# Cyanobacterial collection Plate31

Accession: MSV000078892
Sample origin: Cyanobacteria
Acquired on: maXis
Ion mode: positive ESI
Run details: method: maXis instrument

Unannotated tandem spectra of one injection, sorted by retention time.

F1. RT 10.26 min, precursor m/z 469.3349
469.3289 / 1.00
466.5350 / 0.33
467.5384 / 0.16
323.2637 / 0.05
353.8140 / 0.04
466.8095 / 0.04
128.1493 / 0.04
184.8895 / 0.04
172.1228 / 0.04
234.9503 / 0.04
467.3687 / 0.04
216.9211 / 0.03
298.2779 / 0.03
362.0069 / 0.03
467.7861 / 0.03
66.0382 / 0.03
467.2614 / 0.03
66.0737 / 0.03
214.2473 / 0.03
332.8229 / 0.03
366.8548 / 0.03
368.7135 / 0.03
389.8430 / 0.03
466.3094 / 0.03
279.9058 / 0.03
311.0224 / 0.03
381.2732 / 0.03
305.1225 / 0.03
348.3138 / 0.03
252.8978 / 0.03
341.9250 / 0.03
409.0215 / 0.03
466.4018 / 0.02

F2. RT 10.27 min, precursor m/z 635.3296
635.3215 / 1.00
561.2897 / 0.23
563.3041 / 0.22
226.9477 / 0.16
498.9004 / 0.13
607.3085 / 0.11
430.9052 / 0.10
487.2557 / 0.10
158.9653 / 0.10
559.2723 / 0.10
362.9281 / 0.09
633.4379 / 0.09
446.2086 / 0.08
460.2198 / 0.07
516.2159 / 0.07
325.1450 / 0.07
620.1065 / 0.07
381.9613 / 0.06
598.3800 / 0.06
227.9593 / 0.06
365.0996 / 0.06
365.1376 / 0.06
564.2984 / 0.06
578.3126 / 0.06
333.2115 / 0.05
558.8851 / 0.05
506.3382 / 0.05
535.2719 / 0.05
598.8913 / 0.05
228.9556 / 0.05
364.9247 / 0.05
431.9043 / 0.05
479.2625 / 0.05
587.2767 / 0.05
589.2896 / 0.05
468.4019 / 0.05

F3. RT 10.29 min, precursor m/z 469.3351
466.5312 / 1.00
467.5358 / 0.63
445.3677 / 0.13
378.2283 / 0.10
214.2500 / 0.10
268.9666 / 0.10
467.2965 / 0.10
207.9379 / 0.09
116.0549 / 0.09
200.8532 / 0.09
415.7339 / 0.09
467.3811 / 0.09
292.0887 / 0.09
466.3705 / 0.09
193.9108 / 0.08
249.1546 / 0.08
467.7943 / 0.08
433.8510 / 0.08
439.1400 / 0.08
466.3297 / 0.08
466.8180 / 0.08
355.8756 / 0.07
451.3729 / 0.07
242.2825 / 0.07

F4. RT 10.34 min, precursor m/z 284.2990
280.1042 / 1.00
266.2926 / 0.90
229.2672 / 0.87
173.9755 / 0.83
249.2040 / 0.81
220.8716 / 0.71
227.0370 / 0.71
268.2969 / 0.71
172.1663 / 0.69
203.8818 / 0.69
243.8792 / 0.67

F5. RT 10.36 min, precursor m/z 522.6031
522.5956 / 1.00
270.3171 / 0.05
184.8884 / 0.04
520.5728 / 0.04
271.3203 / 0.03
519.4124 / 0.02
395.8097 / 0.01
258.9589 / 0.01
186.0841 / 0.01
475.5385 / 0.01
467.0229 / 0.01
502.1039 / 0.01
507.3894 / 0.01
158.9629 / 0.01
242.2814 / 0.01
355.4318 / 0.01
357.1223 / 0.01
370.8516 / 0.01
185.1378 / 0.01
345.3882 / 0.01
388.2675 / 0.01
515.8704 / 0.01
520.3370 / 0.01
317.9032 / 0.01
331.3638 / 0.01
388.8585 / 0.01
459.2322 / 0.01
480.5201 / 0.01
481.3675 / 0.01
518.8128 / 0.01
520.5193 / 0.01
240.2690 / 0.01
247.1350 / 0.01
488.3265 / 0.01
518.6949 / 0.01
520.2826 / 0.01

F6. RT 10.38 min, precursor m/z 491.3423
237.1121 / 1.00
367.0188 / 0.69
242.2880 / 0.62
488.3372 / 0.47
307.1771 / 0.45
488.4226 / 0.44
208.1707 / 0.39
286.8071 / 0.36
305.1295 / 0.35
465.7740 / 0.34
316.9967 / 0.34
475.4449 / 0.34
489.3073 / 0.33
108.0551 / 0.32
336.9239 / 0.32
146.8625 / 0.31
421.3273 / 0.31
366.2910 / 0.30
452.3520 / 0.30
471.4263 / 0.30
489.6839 / 0.30
386.2285 / 0.29
487.2734 / 0.28
183.8707 / 0.27
352.9088 / 0.27
483.4195 / 0.27
488.8279 / 0.27
270.2934 / 0.26
488.3667 / 0.26
489.2692 / 0.26
489.4076 / 0.24
237.1358 / 0.23

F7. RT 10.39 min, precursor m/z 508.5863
508.5809 / 1.00
506.5669 / 0.09
371.1566 / 0.08
368.2018 / 0.07
199.1788 / 0.07
506.4629 / 0.07
105.0720 / 0.07
329.2455 / 0.06
439.1618 / 0.06
226.9628 / 0.06
135.0437 / 0.06
310.3244 / 0.06
502.7531 / 0.06
506.3474 / 0.06
211.2169 / 0.06
251.2043 / 0.06
282.2816 / 0.06
458.0108 / 0.06
181.0855 / 0.05
130.1601 / 0.05
245.9111 / 0.05
347.2265 / 0.05
469.3531 / 0.05
356.8191 / 0.05
392.3227 / 0.05
126.1342 / 0.05
254.2860 / 0.05
366.2643 / 0.05
443.1702 / 0.05
256.2731 / 0.05
298.3124 / 0.05
331.3216 / 0.05
347.1635 / 0.05
411.1496 / 0.05
464.3919 / 0.05
407.1642 / 0.05

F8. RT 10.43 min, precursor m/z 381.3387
381.3349 / 1.00
316.2843 / 0.09
147.0842 / 0.07
184.8838 / 0.06
226.9534 / 0.06
196.0896 / 0.06
104.9209 / 0.05
146.0818 / 0.05
146.1059 / 0.05
298.2431 / 0.05
336.4047 / 0.05
175.8977 / 0.05
132.9883 / 0.05
252.8689 / 0.05
255.2226 / 0.05
323.8682 / 0.05
172.1121 / 0.05

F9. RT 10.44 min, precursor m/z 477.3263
256.2686 / 1.00
475.3314 / 0.93
149.0725 / 0.62
97.1014 / 0.60
298.3153 / 0.53
256.8308 / 0.52
325.0835 / 0.51
437.3482 / 0.50
408.2163 / 0.47
334.7568 / 0.45
270.3277 / 0.44
183.9945 / 0.43
433.3162 / 0.43
228.2715 / 0.41
438.3394 / 0.41
457.4266 / 0.40
200.8503 / 0.39
301.2132 / 0.39
343.1253 / 0.39
474.4579 / 0.39
408.2565 / 0.38
416.3549 / 0.37
384.4229 / 0.36
460.4495 / 0.35
162.9374 / 0.34
279.2498 / 0.34
356.3750 / 0.34
363.2495 / 0.34
458.4402 / 0.34
228.2294 / 0.32
137.1291 / 0.31
475.4404 / 0.24

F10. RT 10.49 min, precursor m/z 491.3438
489.3098 / 1.00
270.3184 / 0.92
489.8181 / 0.90
355.0714 / 0.68
450.8810 / 0.67
488.3382 / 0.64
449.7280 / 0.63
224.1074 / 0.61
416.7964 / 0.61
429.9698 / 0.61
238.1141 / 0.60
436.1823 / 0.60
200.8638 / 0.57
434.2268 / 0.57
283.1671 / 0.56
298.3041 / 0.56
453.7762 / 0.56
489.4613 / 0.56
315.0634 / 0.54
366.0530 / 0.54
373.6966 / 0.54
471.3549 / 0.54
443.4446 / 0.53
383.1273 / 0.51
405.3130 / 0.51
425.1304 / 0.51
471.1260 / 0.51
471.9730 / 0.51
413.0222 / 0.50
330.6573 / 0.49
451.3671 / 0.49
242.2749 / 0.47

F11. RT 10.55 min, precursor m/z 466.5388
466.5321 / 1.00
158.9606 / 0.07
184.8947 / 0.05
243.2795 / 0.05
265.0334 / 0.05
424.3583 / 0.05
310.9115 / 0.05
214.2546 / 0.05
149.1373 / 0.05
165.1246 / 0.04
200.8605 / 0.04
346.3530 / 0.04
242.2701 / 0.04
304.2623 / 0.04
400.9246 / 0.04
427.2949 / 0.04
109.0600 / 0.04
134.9988 / 0.04
203.0695 / 0.04
255.1418 / 0.04
200.8158 / 0.04
226.9462 / 0.04
270.3148 / 0.04
238.0276 / 0.03

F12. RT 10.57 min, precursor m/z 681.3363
593.2744 / 1.00
503.2456 / 0.58
550.2936 / 0.36
594.2728 / 0.36
549.2789 / 0.32
635.2803 / 0.32
226.9517 / 0.22
595.2936 / 0.17
575.2718 / 0.16
495.2620 / 0.15
551.3103 / 0.14
504.2397 / 0.13
636.2935 / 0.13
595.2586 / 0.13
139.1467 / 0.12
663.4445 / 0.12
215.1418 / 0.12
252.8697 / 0.11
460.2477 / 0.11
453.7299 / 0.11
512.8297 / 0.11
622.2470 / 0.11
469.2361 / 0.10
608.2945 / 0.10
362.7519 / 0.10
429.2482 / 0.10
489.3692 / 0.10
532.8550 / 0.10
677.5418 / 0.10
135.0200 / 0.09
162.0618 / 0.09
563.2577 / 0.09
445.9631 / 0.09
571.6723 / 0.09
607.2795 / 0.09
277.1811 / 0.09

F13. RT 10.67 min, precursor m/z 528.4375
528.4310 / 1.00
226.9533 / 0.23
525.6099 / 0.17
526.8120 / 0.12
188.1098 / 0.11
523.6063 / 0.11
332.2778 / 0.11
389.8658 / 0.10
391.3447 / 0.10
477.0594 / 0.10
420.1929 / 0.10
443.7181 / 0.10
526.6186 / 0.10
170.8558 / 0.10
271.2888 / 0.10
167.9933 / 0.10
186.8889 / 0.10
266.1277 / 0.10
402.6978 / 0.10
144.9821 / 0.09
235.1268 / 0.09
509.2567 / 0.09
306.8962 / 0.09
346.7771 / 0.09
497.8152 / 0.09
224.0424 / 0.08
470.3886 / 0.08
508.3365 / 0.08
169.8349 / 0.08
233.1838 / 0.08
284.2740 / 0.08
311.2394 / 0.08
486.0429 / 0.08
526.2918 / 0.08
158.9676 / 0.07
526.3987 / 0.06

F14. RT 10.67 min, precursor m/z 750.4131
709.3809 / 1.00
711.3771 / 0.45
710.3745 / 0.34
320.8700 / 0.15
447.9107 / 0.14
712.3849 / 0.14
713.3831 / 0.14
693.3549 / 0.13
252.8773 / 0.10
546.1736 / 0.09
206.1250 / 0.09
363.2947 / 0.09
430.9055 / 0.08
438.4849 / 0.08
584.3822 / 0.08
734.4575 / 0.08
158.9632 / 0.08
337.8699 / 0.08
709.0031 / 0.08
613.1764 / 0.08
634.8666 / 0.08
694.0172 / 0.08
733.4331 / 0.08
692.5132 / 0.08
735.0132 / 0.08
748.7212 / 0.08
257.1050 / 0.08
444.8620 / 0.08
654.1109 / 0.08
696.3651 / 0.08
307.0717 / 0.08
361.1773 / 0.08
430.9508 / 0.08
685.4163 / 0.08
701.4769 / 0.08
499.3217 / 0.07

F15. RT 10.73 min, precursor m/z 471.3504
471.3445 / 1.00
184.8919 / 0.07
134.9995 / 0.06
116.0573 / 0.05
381.8480 / 0.05
395.7986 / 0.05
458.7940 / 0.05
243.2836 / 0.05
400.3531 / 0.05
448.4515 / 0.04
172.1161 / 0.04
188.9516 / 0.04
219.1395 / 0.04
226.9534 / 0.04
415.3849 / 0.04
364.9774 / 0.04
214.2587 / 0.04
468.5428 / 0.04
383.3000 / 0.04
428.2520 / 0.04
456.3802 / 0.04
198.8696 / 0.04
362.1465 / 0.04
426.0925 / 0.04
469.5439 / 0.04
136.1118 / 0.04
185.8864 / 0.04
429.3771 / 0.04
200.9543 / 0.04
220.8427 / 0.04
447.6721 / 0.04
203.9990 / 0.04
469.3770 / 0.04
304.9135 / 0.03
338.9961 / 0.03

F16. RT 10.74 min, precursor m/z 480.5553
441.3127 / 1.00
478.3285 / 0.92
369.2100 / 0.67
314.0513 / 0.63
256.2564 / 0.59
223.1031 / 0.58
478.0078 / 0.57
264.2708 / 0.55
404.8936 / 0.53
456.8097 / 0.53
478.3829 / 0.53
278.7479 / 0.52
175.9980 / 0.51
465.8719 / 0.51
436.5329 / 0.49
478.5001 / 0.49
109.0793 / 0.48
112.1078 / 0.45
165.1321 / 0.45
242.2014 / 0.45
270.9809 / 0.45
382.3927 / 0.45
401.1779 / 0.45
120.0053 / 0.44
228.2352 / 0.44
410.3019 / 0.44
442.2798 / 0.44
115.0731 / 0.43
214.2208 / 0.43
271.3185 / 0.42
325.9345 / 0.42
407.1595 / 0.42
478.2733 / 0.42
228.2694 / 0.40

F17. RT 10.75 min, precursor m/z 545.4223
545.4186 / 1.00
479.3374 / 0.16
291.1926 / 0.14
543.3958 / 0.11
502.4869 / 0.10
427.2723 / 0.09
542.8628 / 0.09
197.1082 / 0.09
295.2091 / 0.08
542.5614 / 0.08
458.9774 / 0.08
287.2134 / 0.07
158.9619 / 0.07
480.3430 / 0.07
510.3400 / 0.07
543.2510 / 0.07
223.0903 / 0.07
441.1816 / 0.07
481.2594 / 0.07
417.2203 / 0.07
512.7297 / 0.07
271.2168 / 0.06
443.2072 / 0.06
397.2610 / 0.06
456.2332 / 0.06
342.2043 / 0.06
210.0525 / 0.06
254.7841 / 0.06
526.4380 / 0.06
420.8707 / 0.06
442.2021 / 0.06
286.1732 / 0.06
458.2587 / 0.06
459.2332 / 0.06
210.9910 / 0.05
389.3593 / 0.05

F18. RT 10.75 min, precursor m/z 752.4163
709.3777 / 1.00
711.3881 / 0.51
710.3851 / 0.50
712.3813 / 0.16
226.9492 / 0.13
713.4053 / 0.12
748.4340 / 0.12
582.9738 / 0.11
167.1381 / 0.10
655.3336 / 0.10
739.8020 / 0.10
717.4545 / 0.10
707.1288 / 0.09
479.3282 / 0.09
505.3394 / 0.09
263.2397 / 0.09
352.8110 / 0.09
527.2393 / 0.09
377.2225 / 0.09
508.5926 / 0.09
523.2705 / 0.09
495.2656 / 0.08
749.4896 / 0.08
296.1502 / 0.08
370.8102 / 0.08
750.6462 / 0.08
355.0650 / 0.08
378.8128 / 0.08
437.3358 / 0.08
488.2088 / 0.08
515.8896 / 0.08
614.9622 / 0.08
157.1218 / 0.08
467.5186 / 0.08
481.3074 / 0.08
483.1867 / 0.08

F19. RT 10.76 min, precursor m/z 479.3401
479.3366 / 1.00
223.0960 / 0.11
388.9326 / 0.05
404.1743 / 0.05
392.2128 / 0.05
365.2763 / 0.05
401.4861 / 0.05
426.4287 / 0.04
271.8900 / 0.04
311.8764 / 0.04
476.3051 / 0.04
470.1401 / 0.04
477.3246 / 0.04
210.9945 / 0.04
228.2061 / 0.04
242.2982 / 0.04
256.3184 / 0.04
162.0373 / 0.04
441.1328 / 0.04
454.2200 / 0.04
174.9467 / 0.04
363.3113 / 0.04
476.5180 / 0.04
225.8970 / 0.04
232.1707 / 0.04
256.2607 / 0.04
422.2981 / 0.04
425.1823 / 0.04
318.3734 / 0.04
366.2626 / 0.04
243.2937 / 0.03
437.3329 / 0.03
335.2569 / 0.03
240.2764 / 0.03
318.2349 / 0.03
190.9298 / 0.03

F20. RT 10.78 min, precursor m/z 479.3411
479.3345 / 1.00
441.2930 / 0.10
228.2404 / 0.08
236.1107 / 0.08
423.7500 / 0.08
242.2875 / 0.08
67.0235 / 0.08
415.2998 / 0.08
476.4199 / 0.07
98.9774 / 0.07
185.8810 / 0.07
213.9558 / 0.07
223.0961 / 0.07
226.9534 / 0.07
284.2877 / 0.07
477.1076 / 0.07
228.2679 / 0.07
236.9401 / 0.07
256.2940 / 0.07
464.5156 / 0.07
351.7614 / 0.06
191.0805 / 0.06
389.6539 / 0.06
413.2744 / 0.06
434.8007 / 0.06
251.9583 / 0.06
459.1181 / 0.06
466.8691 / 0.06
476.1761 / 0.06
477.6969 / 0.06
243.9422 / 0.06
323.8683 / 0.06
285.7593 / 0.05
364.1604 / 0.05
424.4427 / 0.05
476.3298 / 0.05

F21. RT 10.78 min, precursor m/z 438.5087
438.5039 / 1.00
435.3448 / 0.07
329.2702 / 0.07
304.9865 / 0.06
397.2277 / 0.05
436.2086 / 0.05
271.7842 / 0.05
222.0422 / 0.05
339.3020 / 0.05
302.2123 / 0.05
339.3570 / 0.05
167.2153 / 0.04
215.2532 / 0.04
400.8511 / 0.04
241.9909 / 0.04
214.0956 / 0.04
276.2515 / 0.04
436.4955 / 0.04
372.1643 / 0.04
436.3466 / 0.04
214.2515 / 0.04
243.2836 / 0.04
322.8620 / 0.04
371.7191 / 0.04
371.1690 / 0.03

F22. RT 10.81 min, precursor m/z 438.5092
436.3472 / 1.00
84.8690 / 0.81
303.3331 / 0.73
153.2019 / 0.68
388.3257 / 0.63
185.8874 / 0.62
231.8175 / 0.62
299.9664 / 0.61
133.1003 / 0.59
436.1779 / 0.59
436.4980 / 0.59
214.2695 / 0.58
227.1805 / 0.58
179.0708 / 0.57
286.0274 / 0.56
128.9565 / 0.54
214.2475 / 0.53
346.2425 / 0.53
435.3451 / 0.53
371.1672 / 0.49
242.2545 / 0.47
282.3202 / 0.47

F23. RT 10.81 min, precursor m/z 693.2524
691.4636 / 1.00
634.2364 / 0.59
661.2161 / 0.55
691.3881 / 0.55
598.2512 / 0.54
272.1967 / 0.51
633.2087 / 0.51
338.1649 / 0.48
635.2196 / 0.48
690.5223 / 0.46
602.9521 / 0.45
508.2272 / 0.44
635.2831 / 0.44
490.7828 / 0.43
626.2490 / 0.43
675.2534 / 0.43
475.2253 / 0.42
143.1089 / 0.41
474.2540 / 0.41
581.3533 / 0.41
588.2694 / 0.41
605.2521 / 0.41
128.1396 / 0.39
545.2793 / 0.39
476.2093 / 0.38
362.9246 / 0.37
177.1637 / 0.37
198.0866 / 0.37
497.2721 / 0.37
542.1418 / 0.37
252.8775 / 0.36
434.2016 / 0.36
613.2713 / 0.36
439.4969 / 0.35
581.2637 / 0.35
231.0636 / 0.34

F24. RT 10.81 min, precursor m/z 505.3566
503.4921 / 1.00
184.8927 / 0.94
388.8532 / 0.90
414.8318 / 0.69
428.0033 / 0.69
359.8196 / 0.64
367.6996 / 0.64
441.2979 / 0.64
133.1600 / 0.60
503.3029 / 0.59
217.9324 / 0.57
468.3305 / 0.56
237.1537 / 0.55
306.1925 / 0.55
437.1593 / 0.55
158.9602 / 0.54
368.2035 / 0.54
270.3178 / 0.53
356.7419 / 0.53
231.0001 / 0.52
503.8398 / 0.52
223.0900 / 0.51
284.2933 / 0.51
149.0209 / 0.49
258.2508 / 0.49
502.4900 / 0.49
289.0749 / 0.48
503.3598 / 0.48
268.2968 / 0.47
390.9145 / 0.47
256.2592 / 0.46
223.1311 / 0.45
490.0997 / 0.45
502.3354 / 0.44
291.1970 / 0.43
307.1894 / 0.43

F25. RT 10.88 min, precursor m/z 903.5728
903.5627 / 1.00
538.2573 / 0.78
625.2592 / 0.72
565.2412 / 0.52
626.2709 / 0.43
226.9492 / 0.36
503.2400 / 0.33
521.2389 / 0.30
537.2497 / 0.26
607.2480 / 0.22
566.2516 / 0.19
498.9083 / 0.14
581.2656 / 0.13
606.2319 / 0.12
627.2794 / 0.11
474.9479 / 0.11
900.4446 / 0.11
492.2399 / 0.10
522.2433 / 0.10
477.2408 / 0.10
539.2584 / 0.10
511.3415 / 0.10
886.5620 / 0.10
508.5865 / 0.10
582.2832 / 0.09
533.2589 / 0.09
900.1166 / 0.09
800.5541 / 0.09
520.2181 / 0.09
885.5452 / 0.09
432.1432 / 0.09
111.1171 / 0.08
389.2638 / 0.08
403.9278 / 0.08
419.1358 / 0.08
504.2414 / 0.08

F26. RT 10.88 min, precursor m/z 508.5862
506.4701 / 1.00
506.3599 / 0.41
226.9546 / 0.36
505.3553 / 0.27
367.6960 / 0.25
264.7393 / 0.24
369.6870 / 0.24
504.4478 / 0.23
307.2314 / 0.22
96.0898 / 0.21
487.3413 / 0.21
300.8566 / 0.20
354.2767 / 0.20
506.2821 / 0.20
158.9603 / 0.20
395.3303 / 0.19
113.1298 / 0.18
256.2995 / 0.18
306.8936 / 0.18
505.4809 / 0.18
149.1303 / 0.18
270.3038 / 0.18
335.2184 / 0.18
506.2284 / 0.18
227.9492 / 0.17
252.1945 / 0.17
422.2668 / 0.17
249.1286 / 0.17
271.3208 / 0.17
438.7881 / 0.17
467.1084 / 0.17
334.2353 / 0.16
371.1671 / 0.16
147.1175 / 0.16
242.2781 / 0.16
335.9803 / 0.16

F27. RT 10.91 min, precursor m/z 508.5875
506.4720 / 1.00
371.1650 / 0.36
434.3717 / 0.33
506.3605 / 0.31
394.3397 / 0.30
506.1749 / 0.29
439.1457 / 0.28
254.2436 / 0.26
505.3583 / 0.26
256.2642 / 0.26
270.3105 / 0.25
506.5710 / 0.25
373.2122 / 0.24
444.3086 / 0.24
500.9943 / 0.24
426.1899 / 0.23
284.3372 / 0.23
390.9735 / 0.22
299.0544 / 0.21
397.2401 / 0.21
505.4767 / 0.21
158.9729 / 0.20
243.9477 / 0.20
268.9658 / 0.20
480.7430 / 0.20
396.3560 / 0.20
445.9335 / 0.20
467.3582 / 0.20
242.3030 / 0.19
342.2512 / 0.19
492.5353 / 0.19
379.9631 / 0.19
437.3013 / 0.19
506.3315 / 0.19
468.2234 / 0.18
506.7527 / 0.18

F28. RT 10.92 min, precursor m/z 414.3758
187.7820 / 1.00
184.9076 / 0.92
159.1210 / 0.90
347.9819 / 0.88
410.1959 / 0.88
344.7299 / 0.78
107.9677 / 0.76
325.0108 / 0.76
398.4905 / 0.76
371.1537 / 0.72
411.4666 / 0.70

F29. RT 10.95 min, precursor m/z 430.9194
226.9514 / 1.00
158.9624 / 0.20
227.9550 / 0.16
179.0313 / 0.11
191.0968 / 0.11
429.3765 / 0.11
301.1722 / 0.10
429.3166 / 0.10
161.0198 / 0.10
318.8730 / 0.10
229.1020 / 0.10
311.2884 / 0.10
294.9357 / 0.09
90.9744 / 0.09
414.3669 / 0.09
263.1167 / 0.08
320.8805 / 0.08
360.3493 / 0.08
362.9191 / 0.08
361.2717 / 0.08
147.0792 / 0.08
387.1824 / 0.08
360.2473 / 0.07

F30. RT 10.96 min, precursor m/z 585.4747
583.4545 / 1.00
226.9485 / 0.85
583.4178 / 0.65
423.3931 / 0.50
308.2864 / 0.46
319.2178 / 0.46
321.0659 / 0.46
379.9139 / 0.45
435.3315 / 0.45
158.9675 / 0.43
521.4186 / 0.43
521.5186 / 0.43
583.3818 / 0.43
362.9419 / 0.42
430.9782 / 0.41
582.4159 / 0.41
573.8741 / 0.40
583.5403 / 0.40
203.1413 / 0.39
311.9243 / 0.39
334.1814 / 0.39
455.2834 / 0.39
569.6007 / 0.39
243.9388 / 0.38
299.1853 / 0.38
303.2196 / 0.38
311.0146 / 0.38
374.2978 / 0.38
307.3192 / 0.37
583.9107 / 0.37
133.8871 / 0.36
261.9204 / 0.35
477.4766 / 0.35
531.1251 / 0.35
566.3517 / 0.35
582.4495 / 0.35
